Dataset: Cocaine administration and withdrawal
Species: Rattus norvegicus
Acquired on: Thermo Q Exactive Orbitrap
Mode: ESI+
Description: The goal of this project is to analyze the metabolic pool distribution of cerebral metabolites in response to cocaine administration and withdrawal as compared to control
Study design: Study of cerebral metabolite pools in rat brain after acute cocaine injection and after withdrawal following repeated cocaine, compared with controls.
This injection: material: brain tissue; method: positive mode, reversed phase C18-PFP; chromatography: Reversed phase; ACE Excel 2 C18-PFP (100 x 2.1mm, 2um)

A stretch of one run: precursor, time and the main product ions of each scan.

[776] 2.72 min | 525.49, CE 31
strong (>30%): 483.90 511.61
medium (5-30%): 217.08 244.99 319.14 416.08 427.25 476.77 514.71 515.74
weak (<5%): 156.18 181.19 246.12 359.13 473.05 500.13 502.47 512.51

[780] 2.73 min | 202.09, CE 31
strong (>30%): 155.11 156.07
medium (5-30%): 154.12 185.00
weak (<5%): 157.06 184.04

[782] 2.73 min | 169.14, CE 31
strong (>30%): 150.18 151.13
medium (5-30%): 152.12

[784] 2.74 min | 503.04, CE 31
strong (>30%): 447.39 451.81
medium (5-30%): 177.13 205.09 206.14 333.14 442.96 448.33 483.71 494.02
weak (<5%): 178.10 449.31 452.93

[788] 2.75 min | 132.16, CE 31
strong (>30%): 86.15

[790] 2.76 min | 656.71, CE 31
strong (>30%): 644.81
medium (5-30%): 564.01 595.58 623.38 636.97 638.06 643.88 646.11 647.86
weak (<5%): 245.24 562.98 569.18 591.26 596.49 627.89 632.64 643.04 647.16

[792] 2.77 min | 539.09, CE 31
strong (>30%): 377.23

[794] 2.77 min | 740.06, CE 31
strong (>30%): 644.68 669.97 674.28 681.51 687.41
medium (5-30%): 235.12 263.13 449.22 569.33 645.57 664.04 665.37 675.33 682.21 688.45 692.24 699.02 702.76

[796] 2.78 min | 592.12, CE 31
strong (>30%): 483.84
medium (5-30%): 235.21 263.01 426.03 434.69 448.63 449.29 504.02 511.36 512.56 515.72 552.17 559.30 566.92 569.44 577.19 581.96
weak (<5%): 334.21

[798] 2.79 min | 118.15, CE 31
strong (>30%): 72.24

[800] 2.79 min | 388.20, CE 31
strong (>30%): 371.21

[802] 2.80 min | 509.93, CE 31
strong (>30%): 454.51 458.84
medium (5-30%): 177.12 205.03 333.01 449.29 455.89 493.40 501.14
weak (<5%): 334.15 350.17

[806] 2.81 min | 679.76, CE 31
strong (>30%): 605.80
medium (5-30%): 205.08 333.12 550.06 562.59 568.70 599.47 605.10 611.27 633.59 667.58 668.47
weak (<5%): 437.51 600.40 627.70 661.72 663.59

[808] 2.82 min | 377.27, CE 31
strong (>30%): 243.13
medium (5-30%): 244.12 359.15
weak (<5%): 360.26

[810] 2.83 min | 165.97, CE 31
strong (>30%): 120.11 138.12 149.02
medium (5-30%): 132.99 134.01 137.12 148.15
weak (<5%): 119.09 123.10 134.93 147.08

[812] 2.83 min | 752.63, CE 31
strong (>30%): 576.03 624.43 636.51 650.69 668.77 677.53 679.19 706.23 707.96 715.31 724.31 729.35 733.09 734.59 739.42 740.33 741.32 743.32

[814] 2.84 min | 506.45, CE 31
strong (>30%): 450.95 455.29
medium (5-30%): 177.18 205.01 333.14 446.32 488.38 497.51
weak (<5%): 452.28 494.89

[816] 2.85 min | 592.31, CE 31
strong (>30%): 559.38 583.48
medium (5-30%): 217.19 245.17 416.20 483.79 526.92 531.51 553.21 563.27 579.16
weak (<5%): 528.03 530.90 546.18 558.78

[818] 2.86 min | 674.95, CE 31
strong (>30%): 600.98
medium (5-30%): 543.03 564.03 595.08 599.73 600.37 606.43 607.06 629.21 631.92 662.79 663.40
weak (<5%): 205.08 333.17 430.82 557.89 659.47

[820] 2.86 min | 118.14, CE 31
strong (>30%): 72.10

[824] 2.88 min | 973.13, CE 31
strong (>30%): 932.24 932.98 942.96 946.91
medium (5-30%): 899.77 907.05 919.67 928.82 929.56 939.79 943.69 944.53 946.03 949.83 957.08 958.79 960.56 962.07

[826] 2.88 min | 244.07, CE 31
strong (>30%): 198.01
medium (5-30%): 199.00 226.93

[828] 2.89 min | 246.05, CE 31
strong (>30%): 200.04
medium (5-30%): 199.21 201.00 228.97

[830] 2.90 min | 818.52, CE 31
strong (>30%): 644.79 755.48 768.42 793.37
medium (5-30%): 459.99 478.21 559.04 560.30 577.15 630.31 681.70 687.50 736.75 763.41 764.32 769.48 787.67 794.11

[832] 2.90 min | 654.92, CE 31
strong (>30%): 644.74
medium (5-30%): 478.21 483.90 577.18 595.43 614.88
weak (<5%): 511.46 552.62 559.19 605.68 611.34 623.19 630.32 638.99 645.99

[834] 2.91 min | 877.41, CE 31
strong (>30%): 518.10 665.67 693.26 717.18 726.09 726.72 791.71 792.35 824.70 830.70 831.33 832.65 841.01 852.70 863.14
medium (5-30%): 600.06 694.05 699.14

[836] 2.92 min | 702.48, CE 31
strong (>30%): 664.81 665.45 666.22
medium (5-30%): 444.37 518.10 567.66 592.59 599.92 644.26 649.41 650.25 679.07 682.03 682.69 684.08 684.76 687.45 693.22

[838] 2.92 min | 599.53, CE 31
strong (>30%): 568.70 586.27 590.49
medium (5-30%): 217.23 244.95 416.18 493.17 534.01 538.39 546.24 562.09 563.10 566.27 570.41 579.59
weak (<5%): 493.79 527.99 545.13

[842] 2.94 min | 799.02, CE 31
strong (>30%): 717.44 754.25 786.67 787.42
medium (5-30%): 416.25 546.23 550.10 606.56 673.43 674.29 675.31 679.45 691.20 711.43 739.18 753.18 754.91 760.52

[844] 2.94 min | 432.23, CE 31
strong (>30%): 415.19
